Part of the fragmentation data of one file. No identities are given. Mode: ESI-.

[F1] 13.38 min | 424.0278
62.965[214] / 78.956[1000] / 134.043[245] / 374.111[214] / 387.940[245]

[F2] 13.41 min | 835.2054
78.954[41] / 154.072[18] / 171.003[583] / 174.913[18] / 425.138[18] / 675.149[20] / 807.199[18] / 835.217[1000]

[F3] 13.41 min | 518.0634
89.025[32] / 270.132[32] / 346.050[1000] / 395.170[32] / 481.925[32]

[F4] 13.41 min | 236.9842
42.997[123] / 61.986[1000] / 73.026[30] / 78.959[123] / 116.920[30] / 116.923[62] / 138.982[30] / 158.957[62] / 194.984[26] / 218.853[123]

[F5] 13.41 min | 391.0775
41.998[44] / 42.002[66] / 59.015[66] / 61.986[44] / 85.032[321] / 112.079[44] / 119.020[22] / 126.060[44] / 127.057[44] / 129.019[1000] / 140.070[44] / 151.013[22] / 155.081[140] / 163.009[622] / 165.070[89] / 183.075[110] / 227.068[110]

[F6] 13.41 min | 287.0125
43.021[172] / 59.013[402] / 75.007[172] / 78.962[1000] / 125.060[172] / 183.137[172] / 222.994[172] / 227.200[803]

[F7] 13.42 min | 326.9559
59.010[58] / 59.014[176] / 72.989[50] / 78.956[1000] / 103.003[50] / 111.075[58] / 148.035[50] / 169.050[50] / 171.007[236] / 212.947[58] / 212.957[176] / 249.061[50] / 267.115[58]

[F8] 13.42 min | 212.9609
41.001[500] / 57.035[245] / 59.012[500] / 65.993[214] / 71.047[245] / 78.954[1000] / 96.957[245] / 142.001[245]

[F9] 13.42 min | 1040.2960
302.076[37] / 376.094[1000] / 1036.974[37] / 1040.293[215]

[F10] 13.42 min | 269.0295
44.996[214] / 61.984[245] / 71.046[245] / 78.959[745] / 80.967[500] / 94.978[500] / 96.957[1000] / 115.032[245] / 123.020[245] / 165.038[245] / 171.060[214] / 223.995[214]

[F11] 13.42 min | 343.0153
59.014[104] / 78.961[260] / 96.967[34] / 152.993[30] / 168.070[30] / 171.006[658] / 258.877[30] / 283.269[1000]

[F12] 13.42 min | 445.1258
61.988[1000] / 223.028[21]

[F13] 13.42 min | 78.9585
62.965[598] / 78.960[1000]

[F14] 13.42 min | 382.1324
59.014[1000] / 100.034[329] / 105.028[288] / 119.034[1000]

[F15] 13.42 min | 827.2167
319.155[11] / 376.112[25] / 704.924[13] / 767.163[25] / 827.222[1000]

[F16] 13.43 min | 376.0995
78.956[227] / 96.964[47] / 113.029[8] / 122.001[8] / 140.010[229] / 143.036[8] / 224.035[8] / 284.050[8] / 315.046[363] / 333.059[20] / 376.097[1000]

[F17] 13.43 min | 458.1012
61.984[58] / 204.009[51] / 376.077[58] / 376.102[1000] / 398.046[58]

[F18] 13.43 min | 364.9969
59.014[318] / 75.010[55] / 78.959[836] / 113.043[62] / 165.994[55] / 171.008[1000] / 269.246[55]

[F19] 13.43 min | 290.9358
59.012[88] / 78.956[513] / 89.024[88] / 96.959[1000] / 116.921[101] / 143.073[88]

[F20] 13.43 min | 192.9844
77.038[35] / 78.956[1000] / 163.114[40]

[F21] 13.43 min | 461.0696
173.049[39] / 294.946[39] / 296.981[92] / 334.889[45] / 336.903[39] / 368.993[39] / 376.099[1000] / 406.901[39]

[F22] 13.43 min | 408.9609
59.013[1000] / 193.019[288] / 220.905[288] / 242.875[671] / 290.943[288] / 316.915[671]

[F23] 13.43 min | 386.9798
59.013[1000] / 62.959[27] / 78.955[134] / 160.986[27] / 170.996[66] / 171.005[134] / 182.914[27] / 200.907[27] / 204.896[66] / 220.891[66] / 266.997[27] / 294.934[167] / 294.958[33]

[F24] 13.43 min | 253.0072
59.013[39] / 78.957[1000] / 95.048[34] / 111.042[39] / 171.001[39]

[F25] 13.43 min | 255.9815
61.980[61] / 61.985[247] / 78.958[1000] / 161.958[51] / 171.005[187]

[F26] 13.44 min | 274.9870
59.010[138] / 78.956[1000] / 87.039[138] / 96.956[138] / 118.949[121] / 138.924[121] / 157.052[121] / 178.981[138]

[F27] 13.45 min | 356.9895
43.014[73] / 59.012[1000] / 61.983[73] / 71.011[64] / 75.011[73] / 78.953[149] / 111.001[73] / 129.025[149] / 136.047[64] / 153.081[64] / 179.053[64] / 188.933[222] / 192.983[222] / 256.885[64] / 297.238[73] / 341.065[64]

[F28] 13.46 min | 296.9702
59.010[1000] / 141.126[875] / 183.011[1000] / 214.954[1000] / 223.202[875]

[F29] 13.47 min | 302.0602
59.009[34] / 59.013[67] / 61.989[380] / 78.958[385] / 112.041[28] / 140.009[1000] / 166.080[28] / 182.014[67] / 221.885[34] / 224.034[67]

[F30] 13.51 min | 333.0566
78.956[261] / 96.968[69] / 152.994[1000] / 171.003[138] / 188.937[31] / 241.008[511] / 333.054[359]

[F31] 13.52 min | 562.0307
61.985[273] / 61.992[91] / 89.020[182] / 115.043[80] / 134.045[273] / 170.998[182] / 222.076[80] / 235.994[91] / 277.987[80] / 294.920[91] / 307.044[80] / 312.935[182] / 312.945[375] / 324.873[80] / 340.050[80] / 346.031[91] / 346.050[273] / 359.994[80] / 368.032[182] / 380.047[80] / 412.833[80] / 429.974[91] / 429.995[568] / 442.070[80] / 448.008[1000] / 469.973[91] / 472.022[273] / 489.994[91] / 490.003[375] / 490.025[273] / 507.828[80] / 525.778[91] / 549.985[80]

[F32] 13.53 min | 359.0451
59.012[1000] / 61.986[110] / 75.004[72] / 78.959[355] / 96.967[872] / 125.031[30] / 173.121[30] / 196.000[30] / 213.084[72] / 258.872[36] / 264.943[110] / 276.846[36] / 296.979[72]

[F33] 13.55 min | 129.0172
41.000[1000] / 41.005[1000] / 53.042[875] / 60.994[875] / 68.997[875] / 81.036[875]

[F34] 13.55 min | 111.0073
45.992[364] / 65.997[1000] / 67.029[182] / 84.123[151]

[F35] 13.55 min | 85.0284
40.008[1000] / 41.027[1000] / 43.024[1000] / 85.030[1000]

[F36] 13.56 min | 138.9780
59.015[35] / 78.960[1000] / 96.959[34]

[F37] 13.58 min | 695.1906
61.985[1000] / 572.193[47] / 614.186[30] / 632.199[60] / 695.192[496]

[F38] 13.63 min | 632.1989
89.027[48] / 119.038[24] / 159.035[24] / 161.050[87] / 179.058[149] / 221.062[24] / 221.066[36] / 281.096[24] / 328.114[24] / 383.121[93] / 392.128[62] / 485.141[24] / 572.192[1000] / 614.196[125] / 632.205[135]

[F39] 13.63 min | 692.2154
141.017[25] / 161.042[103] / 179.053[49] / 281.080[25] / 383.097[25] / 383.116[64] / 425.135[25] / 485.129[25] / 572.173[1000] / 614.192[233] / 632.198[457]

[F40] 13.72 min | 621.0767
141.006[21] / 141.012[41] / 282.032[65] / 362.006[31] / 380.011[1000] / 460.967[31] / 604.051[224] / 604.093[31] / 621.083[169]
